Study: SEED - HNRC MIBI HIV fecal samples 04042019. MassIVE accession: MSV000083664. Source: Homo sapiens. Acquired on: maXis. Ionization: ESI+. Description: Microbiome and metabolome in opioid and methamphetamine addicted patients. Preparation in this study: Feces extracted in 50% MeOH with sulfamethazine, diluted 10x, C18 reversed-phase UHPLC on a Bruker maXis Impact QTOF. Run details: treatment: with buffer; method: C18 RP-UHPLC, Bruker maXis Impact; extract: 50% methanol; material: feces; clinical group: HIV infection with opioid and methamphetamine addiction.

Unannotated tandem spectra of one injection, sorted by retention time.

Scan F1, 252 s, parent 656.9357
big peaks	89.0640	133.0920	177.1207
mid-size peaks	73.0324	80.0581	87.0489	102.0732	124.0862	131.0760	134.0958	144.0852	146.0996	155.1064	166.0975	175.1053	178.1248	199.1322	221.1485	265.1777	655.3806
small peaks	626.3772

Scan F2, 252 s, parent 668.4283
big peaks	89.0639	133.0921	177.1202
mid-size peaks	87.0483	102.0727	124.0864	131.0761	134.0956	144.0835	146.1003	155.1064	166.0984	175.1034	188.1115	221.1480
small peaks	73.0329	80.0583	90.0676	178.1231

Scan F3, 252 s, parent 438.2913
big peaks	73.0319	89.0634	133.0927	177.1213
mid-size peaks	80.0592	87.0496	90.0661	102.0735	115.0811	120.0856	124.0864	134.0972	144.0868	155.1100	164.0802	178.1269	195.1022	233.0395	393.2239	419.2497

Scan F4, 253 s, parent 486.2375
big peaks	274.1615	486.2375
mid-size peaks	180.1173	246.1297	275.1650
small peaks	154.1009	290.1568

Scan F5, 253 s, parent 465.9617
big peaks	89.0621	133.0888	177.1164
mid-size peaks	73.0308	80.0570	87.0464	102.0702	124.0836	131.0729	134.0925	144.0803	146.0974	155.1028	166.0942	178.1193	188.1088	221.1429	393.2187	437.2439
small peaks	233.0750

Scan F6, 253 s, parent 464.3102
big peaks	89.0619	133.0892	177.1162
mid-size peaks	73.0303	80.0571	87.0461	90.0653	102.0700	124.0841	131.0733	144.0802	146.0980	155.1022	166.0934	178.1203	188.1079	221.1437	393.2231	437.2465
small peaks	233.0751	287.1552	375.2043	435.2310

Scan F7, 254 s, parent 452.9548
big peaks	89.0620	124.0828	133.0899	177.1158	432.3471
mid-size peaks	73.0311	80.0561	87.0467	90.0663	102.0702	110.0736	117.0932	128.0729	129.0773	131.0720	134.0935	146.0982	155.1024	159.0540	221.1441	301.1611	349.1806	393.2153	431.3422	433.3518	437.2449	450.2987	451.3070

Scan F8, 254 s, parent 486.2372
big peaks	274.1611	486.2368
mid-size peaks	154.1009	180.1171	246.1294	275.1643

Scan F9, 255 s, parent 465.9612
big peaks	89.0620	133.0888	177.1157	345.1515
mid-size peaks	73.0303	80.0566	87.0463	102.0698	103.0415	124.0839	131.0731	134.0930	144.0796	155.1023	221.1440	393.2191
small peaks	90.0653	166.0928	175.1005	178.1199	346.1533

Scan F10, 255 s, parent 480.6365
big peaks	89.0619	133.0889	177.1159
mid-size peaks	73.0302	80.0562	87.0461	102.0700	124.0833	131.0727	134.0923	144.0798	146.0965	155.1030	166.0933	221.1432	233.0764	246.1281	274.1613	393.2159
small peaks	178.1188	349.1905

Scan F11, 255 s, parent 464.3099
big peaks	89.0623	133.0893
mid-size peaks	73.0302	80.0565	87.0458	102.0701	124.0829	146.0972	177.1167	345.1543
small peaks	117.0942	134.0930	144.0795

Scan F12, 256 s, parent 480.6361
big peaks	89.0619	133.0885	177.1156
mid-size peaks	73.0302	80.0561	87.0461	102.0694	103.0418	124.0824	144.0800	146.0959	155.1021	166.0943	221.1422
small peaks	131.0729	134.0922	274.1609	437.2444

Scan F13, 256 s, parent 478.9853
big peaks	89.0617	102.0701	133.0887	177.1161
mid-size peaks	73.0306	80.0567	87.0460	124.0824	134.0913	144.0796	146.0969	155.1022	166.0929	221.1416
small peaks	103.0402	131.0724	393.2159

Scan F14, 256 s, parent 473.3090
big peaks	73.0302	89.0617	102.0703	124.0827	133.0887	177.1155	345.1521
mid-size peaks	80.0571	87.0461	115.0801	131.0729	146.0957	166.0906	168.0802	175.0997	221.1425	278.1213	290.1565	346.1545	347.1624	393.2178	437.2419
small peaks	110.0711	111.0772	117.0938	178.1196	301.1588	317.1585

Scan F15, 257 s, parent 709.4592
big peaks	89.0616	133.0888	177.1150
mid-size peaks	87.0467	102.0705	103.0419	120.0822	124.0837	129.1052	131.0733	144.0803	146.0961	155.1012	166.0924	175.0979	210.1229	221.0935	221.1404	301.1584	587.2859
small peaks	73.0300	115.0799	219.1256

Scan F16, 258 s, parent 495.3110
big peaks	89.0615	133.0882	177.1153
mid-size peaks	73.0302	80.0565	87.0461	90.0643	102.0694	103.0417	124.0830	131.0720	134.0919	144.0795	146.0971	155.1021	166.0928	221.1417	437.2448	481.2723
small peaks	188.1068	210.1194	265.1687

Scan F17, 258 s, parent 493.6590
big peaks	89.0617	102.0694	124.0827	133.0882	177.1155
mid-size peaks	73.0300	80.0566	87.0460	131.0732	134.0910	144.0795	146.0957	155.1018	166.0929	221.1425	367.1349
small peaks	103.0410	111.0756	178.1189	393.2142	481.2716

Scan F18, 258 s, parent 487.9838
big peaks	89.0619	102.0692	124.0822	133.0879	177.1152
mid-size peaks	73.0298	80.0555	87.0459	103.0405	115.0786	117.0934	131.0738	144.0797	146.0947	155.1022	175.1003	192.1064	274.1598	290.1547	367.1342	437.2470	486.2337
small peaks	90.0654	111.0734	120.0832	221.1399	301.1636

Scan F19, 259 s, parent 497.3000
big peaks	89.0612	102.0692	133.0883	177.1153
mid-size peaks	73.0300	80.0568	87.0458	90.0657	103.0409	124.0825	131.0723	134.0914	144.0800	146.0962	155.1012	166.0927	175.1007	221.1426
small peaks	168.1112	178.1168	287.1550	393.2164	437.2446

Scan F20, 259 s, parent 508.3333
big peaks	89.0614	124.0824	133.0880	177.1150
mid-size peaks	73.0297	80.0560	87.0456	102.0690	134.0920	144.0787	146.0953	155.1014	166.0925	221.1430
small peaks	90.0643	103.0401	131.0728	178.1171

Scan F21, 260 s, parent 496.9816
big peaks	80.0558	89.0612	102.0692	133.0879	177.1145
mid-size peaks	73.0301	87.0461	90.0652	103.0414	111.0726	117.0940	124.0834	129.1045	131.0717	134.0881	144.0783	146.0974	166.0919	168.1122	175.0972	221.1407	260.1430	301.1613	345.1530	393.2184	414.3471	481.2756	494.3001

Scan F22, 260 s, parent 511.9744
big peaks	89.0612	133.0879	177.1149
mid-size peaks	73.0296	80.0555	87.0456	102.0695	103.0403	124.0829	131.0732	134.0922	144.0786	146.0957	155.1005	166.0929	221.1412	393.2157	437.2399	481.2711
small peaks	90.0642	175.1000	178.1169

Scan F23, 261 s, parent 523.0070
big peaks	89.0611	133.0873	177.1140
mid-size peaks	73.0298	80.0560	87.0453	102.0690	124.0822	131.0724	144.0780	146.0954	155.1009	166.0916	221.1399
small peaks	117.0909	134.0909

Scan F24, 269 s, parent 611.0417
big peaks	89.0581	133.0833	177.1085
mid-size peaks	73.0276	80.0531	87.0425	102.0658	124.0783	131.0681	134.0871	144.0741	146.0907	155.0957	166.0871	178.1122	188.1000	221.1338
small peaks	175.0928	199.1215

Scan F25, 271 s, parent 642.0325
big peaks	89.0567	133.0812	177.1060
mid-size peaks	73.0263	80.0520	87.0412	102.0640	124.0760	131.0661	134.0849	144.0717	146.0888	155.0937	166.0840	188.0967	210.1092	221.1307	232.1206
small peaks	175.0898	178.1091	199.1181	265.1549

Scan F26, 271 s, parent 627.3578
big peaks	89.0567	133.0813	177.1058
mid-size peaks	73.0262	80.0520	87.0408	102.0642	117.0863	124.0762	131.0654	134.0847	144.0716	146.0888	155.0939	166.0845	175.0908	188.0962	221.1301	624.0106
small peaks	168.1006	178.1085	199.1165	210.1083

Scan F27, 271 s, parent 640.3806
big peaks	89.0568	133.0812	177.1061
mid-size peaks	80.0519	87.0413	102.0641	124.0765	131.0654	134.0845	144.0719	146.0885	155.0933	166.0845	178.1092	188.0966	199.1183	221.1307	265.1543
small peaks	73.0257	175.0902	210.1095	437.2213

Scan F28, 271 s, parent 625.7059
big peaks	89.0567	124.0768	133.0812	177.1058	622.0062	623.0087
mid-size peaks	73.0264	80.0519	87.0412	102.0641	131.0652	134.0842	144.0721	146.0887	155.0936	166.0844	221.1295	539.9868	540.9890	624.0108
small peaks	103.0358	117.0864	168.1005	175.0907	188.0953	477.9689

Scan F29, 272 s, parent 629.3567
big peaks	89.0567	133.0813	177.1054
mid-size peaks	73.0264	80.0519	87.0410	102.0635	103.0354	124.0762	131.0668	134.0855	144.0722	146.0881	155.0929	166.0838	168.1018	178.1093	188.0971	199.1178	221.1302
small peaks	90.0605	175.0896	437.2187

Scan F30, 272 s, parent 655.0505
big peaks	89.0559	133.0800	177.1044
mid-size peaks	73.0254	80.0515	87.0406	102.0629	117.0858	124.0751	131.0643	134.0832	144.0706	146.0872	155.0921	166.0827	175.0887	188.0945	199.1170	210.1064	221.1285	265.1525
small peaks	178.1073

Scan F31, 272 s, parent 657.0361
big peaks	89.0559	133.0801	177.1044
mid-size peaks	80.0511	87.0405	102.0629	124.0751	131.0640	134.0829	144.0706	146.0877	155.0919	166.0827	168.0993	178.1078	188.0952	199.1158	210.1072	221.1284
small peaks	73.0254	117.0862	175.0884	265.1519

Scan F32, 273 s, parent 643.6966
big peaks	89.0557	133.0802	177.1040
mid-size peaks	73.0249	80.0517	87.0403	102.0630	124.0749	131.0638	134.0836	144.0705	146.0879	155.0922	166.0832	188.0949	221.1283
small peaks	168.0995	175.0878	178.1086	199.1168

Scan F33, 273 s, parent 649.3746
big peaks	89.0558	133.0799	177.1046
mid-size peaks	73.0257	80.0515	87.0399	102.0633	124.0751	131.0647	134.0834	144.0704	146.0870	155.0920	166.0819	175.0881	221.1282
small peaks	111.0676	117.0866	168.1000	199.1170	265.1538	645.9992

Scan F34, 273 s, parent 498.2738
big peaks	89.0559	133.0801	177.1047
mid-size peaks	73.0253	80.0514	87.0408	102.0632	124.0749	131.0652	134.0838	144.0711	146.0876	166.0830	168.1002	221.1281	349.1699	393.1927	437.2167	481.2380
small peaks	155.0918	178.1083	188.0944

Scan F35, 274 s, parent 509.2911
big peaks	89.0574	124.0774	133.0820	177.1069
mid-size peaks	73.0268	80.0524	87.0415	102.0647	131.0655	134.0851	144.0727	146.0898	155.0943	166.0855	188.0979	221.1314	349.1742	393.1965	437.2211	481.2473
small peaks	178.1093	199.0891

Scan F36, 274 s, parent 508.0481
big peaks	89.0573	102.0648	133.0820	177.1071
mid-size peaks	73.0266	80.0523	87.0413	124.0770	131.0665	134.0858	144.0728	146.0896	155.0948	166.0849	188.0974	221.1320	437.2228	481.2498
small peaks	178.1105	349.1732	393.1988

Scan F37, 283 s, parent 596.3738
big peaks	89.0610	102.0690	124.0822	133.0876	177.1145
mid-size peaks	73.0297	80.0558	87.0454	131.0715	134.0909	144.0791	146.0956	155.1008	166.0919	168.1089	221.1409
small peaks	117.0924	175.0983	188.1057

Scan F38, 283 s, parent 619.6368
big peaks	89.0615	133.0883	177.1154
mid-size peaks	73.0302	80.0562	87.0458	102.0695	124.0830	131.0724	134.0918	144.0795	146.0962	155.1017	166.0930	168.1100	175.0993	188.1066	210.1200	221.1424	437.2437	477.9973	540.0150	613.3492
small peaks	117.0932	199.1285	265.1692	558.0268	569.3245

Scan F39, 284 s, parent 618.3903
big peaks	89.0614	102.0695	124.0828	133.0884	177.1152
mid-size peaks	73.0299	80.0559	87.0457	117.0931	131.0724	134.0916	144.0795	146.0967	155.1018	166.0931	168.1099	188.1067	221.1422	540.0159
small peaks	178.1192	265.1686

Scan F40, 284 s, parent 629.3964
big peaks	89.0616	133.0884	177.1152
mid-size peaks	73.0301	80.0562	87.0460	102.0694	124.0829	131.0725	134.0920	144.0796	146.0965	155.1021	166.0930	168.1096	175.0993	178.1186	188.1067	210.1199	221.1419	265.1685
small peaks	199.1295	232.1337	393.2171	437.2437	481.2691	525.2968	613.3519

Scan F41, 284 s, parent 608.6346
big peaks	89.0615	102.0696	124.0830	133.0881	166.0900	177.1154
mid-size peaks	73.0304	80.0564	87.0457	131.0725	134.0910	144.0797	146.0965	148.0784	155.1021	167.0919	168.1082	221.1425	273.1643	291.1752
small peaks	117.0931	175.0993	199.1292	301.1602

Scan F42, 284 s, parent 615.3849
big peaks	89.0615	124.0830	133.0883	177.1155
mid-size peaks	73.0299	80.0564	87.0461	102.0696	117.0926	131.0724	134.0922	144.0791	146.0963	155.1018	166.0932	168.1092	221.1416
small peaks	175.0999	178.1184	188.1065	199.1285	393.2166

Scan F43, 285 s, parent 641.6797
big peaks	89.0657	133.0946	177.1236
mid-size peaks	73.0334	80.0601	87.0499	102.0744	124.0887	131.0784	134.0978	144.0862	146.1029	155.1092	166.1010	168.1177	175.1077	178.1271	188.1149	210.1300	221.1524
small peaks	117.0984	199.1381	265.1809	393.2346	437.2638

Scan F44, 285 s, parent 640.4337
big peaks	89.0657	124.0886	133.0945	177.1236
mid-size peaks	73.0334	80.0601	87.0498	102.0743	131.0784	134.0979	144.0861	146.1033	155.1090	166.1009	168.1179	175.1075	178.1273	188.1159	221.1527
small peaks	117.0985	199.1379	210.1300	265.1812

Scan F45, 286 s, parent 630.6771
big peaks	89.0658	102.0741	124.0884	133.0945	177.1236
mid-size peaks	73.0333	80.0600	87.0497	131.0786	134.0978	144.0860	146.1033	155.1091	166.1002	168.1181	221.1528
small peaks	117.0983	175.1065	188.1156	199.1375

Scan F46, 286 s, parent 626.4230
big peaks	89.0659	102.0742	124.0886	133.0945	177.1234	623.0716
mid-size peaks	73.0334	80.0597	87.0491	117.0990	131.0788	134.0979	144.0864	146.1028	155.1084	166.1008	168.1177	175.1071	188.1155	221.1526	624.0728

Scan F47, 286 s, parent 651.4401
big peaks	89.0657	124.0888	133.0946	177.1236
mid-size peaks	73.0335	80.0602	87.0501	102.0743	131.0781	134.0980	144.0862	146.1034	155.1089	166.1009	168.1177	188.1153	199.1378	221.1526
small peaks	117.0989	175.1072	178.1270

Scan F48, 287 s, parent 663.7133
big peaks	89.0681	133.0981	177.1283
mid-size peaks	73.0354	80.0622	87.0522	102.0770	124.0920	131.0821	134.1015	144.0901	146.1070	155.1133	166.1050	168.1222	175.1120	188.1203	199.1433	221.1584
small peaks	117.1019	178.1313	210.1355	265.1888

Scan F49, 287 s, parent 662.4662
big peaks	89.0680	133.0980	177.1282
mid-size peaks	73.0353	80.0622	87.0523	102.0771	117.1018	124.0921	131.0821	134.1016	144.0900	146.1071	155.1132	166.1053	168.1224	175.1123	188.1203	221.1584
small peaks	178.1317	199.1432	210.1359	265.1892

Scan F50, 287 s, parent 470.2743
big peaks	274.1801	470.2740
mid-size peaks	180.1295	246.1464	275.1835
small peaks	154.1116

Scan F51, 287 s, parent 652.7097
big peaks	89.0680	102.0769	124.0920	133.0980	177.1284
mid-size peaks	73.0356	80.0620	87.0525	117.1016	131.0820	134.1019	144.0903	146.1074	155.1132	166.1054	168.1221	175.1118	199.1431	221.1587
small peaks	178.1319	188.1214	265.1900
